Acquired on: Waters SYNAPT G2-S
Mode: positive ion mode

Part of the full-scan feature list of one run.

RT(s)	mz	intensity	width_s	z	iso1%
1364	836.150	2.8e2	4	-	-
1364	352.198	2.8e2	2	-	-
1364	853.185	2.4e2	2	-	-
1365	526.431	2.7e2	3	-	-
1365	399.272	2.5e2	2	-	-
1365	450.819	2.4e2	3	2	81
1365	433.259	3.7e2	2	-	-
1365	874.151	3.0e2	2	-	-
1365	852.193	2.6e2	2	-	-
1366	850.176	2.5e2	3	-	-
1366	912.173	2.3e2	2	-	-
1366	868.143	2.3e2	1	-	-
1366	434.248	4.5e2	3	-	-
1366	410.295	3.4e2	1	-	-
1366	408.219	2.6e2	2	-	-
1367	887.163	3.2e2	2	-	-
1367	425.075	2.3e2	2	-	-
1367	473.325	3.3e2	2	-	-
1367	355.071	2.4e2	1	-	-
1367	912.161	2.3e2	3	-	-
1368	140.004	3.5e2	1	-	-
1368	853.185	2.5e2	1	-	-
1368	372.757	2.6e2	5	-	-
1369	268.301	2.7e2	3	-	-
1369	912.171	2.3e2	1	-	-
1369	873.152	2.4e2	2	-	-
1369	851.174	2.5e2	1	-	-
1369	433.258	4.0e2	5	-	-
1370	170.129	2.9e2	3	-	-
1370	768.125	2.8e2	2	-	-
1370	550.318	2.8e2	3	-	-
1370	836.150	2.5e2	7	-	-
1371	279.093	3.5e2	3	-	-
1372	473.327	2.7e2	2	-	-
1372	395.264	2.5e2	2	-	-
1373	544.306	2.6e2	4	-	-
1373	434.237	4.2e2	5	-	-
1373	852.188	3.2e2	5	-	-
1373	887.173	2.8e2	4	-	-
1373	463.243	3.5e2	1	-	-
1374	479.268	2.5e2	4	-	-
1374	852.170	4.4e2	3	-	-
1374	158.998	2.4e2	3	-	-
1376	399.272	2.4e2	9	-	-
1377	260.166	2.6e2	1	-	-
1377	886.183	2.5e2	3	-	-
1377	850.158	3.5e2	1	-	-
1377	853.173	2.3e2	3	-	-
1378	838.155	3.8e2	1	-	-
1378	317.198	3.2e2	2	2	59
1378	408.220	2.4e2	3	-	-
1379	886.150	2.6e2	1	-	-
1379	296.195	2.9e2	1	-	-
1379	317.201	3.1e2	1	-	-
1379	768.128	2.5e2	2	-	-
1380	434.248	2.9e2	3	-	-
1381	434.240	3.9e2	6	-	-
1381	852.166	3.4e2	1	-	-
1381	433.256	4.0e2	2	1	37
1381	317.198	3.2e2	1	-	-
1382	395.262	2.5e2	2	-	-
1382	381.284	3.2e2	2	-	-
1383	111.092	2.5e2	1	-	-
1384	475.248	2.7e2	1	-	-
1384	98.976	4.4e2	3	-	-
1384	478.259	2.6e2	4	-	-
1384	229.052	2.5e2	1	-	-
1385	850.162	3.8e2	2	-	-
1385	381.284	3.5e2	1	-	-
1385	279.095	4.4e2	2	-	-
1385	768.120	2.5e2	2	-	-
1385	147.012	3.1e2	1	-	-
1385	98.976	4.0e2	6	-	-
1385	433.253	2.6e2	3	-	-
1386	317.197	3.6e2	3	-	-
1386	852.177	2.9e2	7	-	-
1387	434.235	4.1e2	2	-	-
1387	872.146	3.7e2	2	-	-
1387	887.171	2.4e2	1	-	-
1388	229.050	2.3e2	2	-	-
1388	434.239	4.1e2	3	-	-
1388	872.156	2.4e2	2	-	-
1390	850.167	3.6e2	3	-	-
1390	111.092	2.4e2	1	-	-
1391	434.234	2.4e2	2	-	-
1392	433.257	2.6e2	2	1	39
1392	852.187	3.0e2	1	-	-
1392	98.976	3.9e2	3	-	-
1394	872.145	2.9e2	4	-	-
1394	463.249	4.1e2	3	-	-
1395	850.166	2.8e2	3	-	-
1396	838.166	3.3e2	1	-	-
1396	478.264	2.3e2	5	-	-
1396	147.012	2.5e2	3	-	-
1397	434.243	2.6e2	3	-	-
1397	852.181	2.8e2	4	1	22
1397	886.167	2.5e2	2	-	-
1399	98.976	3.5e2	2	-	-
1399	317.200	2.3e2	2	-	-
1399	136.062	2.4e2	3	-	-
1400	852.176	2.9e2	1	-	-
1401	838.157	3.3e2	1	-	-
1403	98.976	2.3e2	3	-	-
1403	433.257	2.9e2	1	1	26
1404	434.237	3.5e2	1	-	-
1404	838.167	2.7e2	4	-	-
1405	407.223	3.2e2	6	-	-
1406	886.166	2.6e2	1	-	-
1408	229.051	3.2e2	11	-	-
1408	407.225	2.4e2	2	-	-
1408	254.167	2.3e2	1	-	-
1409	317.199	3.1e2	1	-	-
1410	170.130	2.3e2	1	-	-
1411	136.063	2.7e2	1	-	-
1411	838.166	2.8e2	6	-	-
1411	98.976	2.6e2	3	-	-
1412	229.050	2.7e2	5	-	-
1412	434.243	2.3e2	1	-	-
1412	463.250	2.9e2	3	-	-
1413	432.256	4.6e2	4	-	-
1414	477.265	4.3e2	7	-	-
1417	229.052	2.9e2	3	-	-
1417	428.034	2.4e2	3	-	-
1417	147.012	2.9e2	4	-	-
1418	434.240	2.3e2	5	-	-
1418	852.182	2.6e2	2	-	-
1419	463.247	2.4e2	2	-	-
1419	433.238	4.6e2	2	1	25
1420	229.051	4.1e2	3	-	-
1420	279.095	4.3e2	5	-	-
1421	432.258	2.9e2	2	-	-
1422	428.039	3.0e2	3	-	-
1423	229.053	4.4e2	2	1	17
1423	229.050	4.3e2	2	1	18
1423	279.097	3.2e2	1	-	-
1426	279.091	2.3e2	3	-	-
1427	98.976	2.9e2	1	-	-
1427	231.637	2.3e2	2	-	-
1430	279.094	4.1e2	5	1	21
1431	433.237	2.3e2	1	-	-
1432	229.051	3.8e2	2	1	21
1433	136.063	3.6e2	1	-	-
1434	351.195	2.9e2	1	-	-
1439	98.976	2.3e2	1	-	-
1440	147.011	3.0e2	2	-	-
1448	428.040	2.5e2	1	-	-
1449	279.092	2.3e2	2	-	-
1450	136.063	2.5e2	1	-	-
1453	279.095	3.4e2	3	-	-
1457	136.062	3.0e2	1	-	-
1460	279.095	2.7e2	4	-	-
1461	147.011	3.4e2	1	-	-
1465	428.040	3.2e2	1	-	-
1470	279.093	2.3e2	6	-	-
1474	279.095	3.8e2	4	-	-
1476	147.011	2.8e2	3	-	-
1482	428.043	2.5e2	2	-	-
1485	279.094	2.7e2	4	-	-
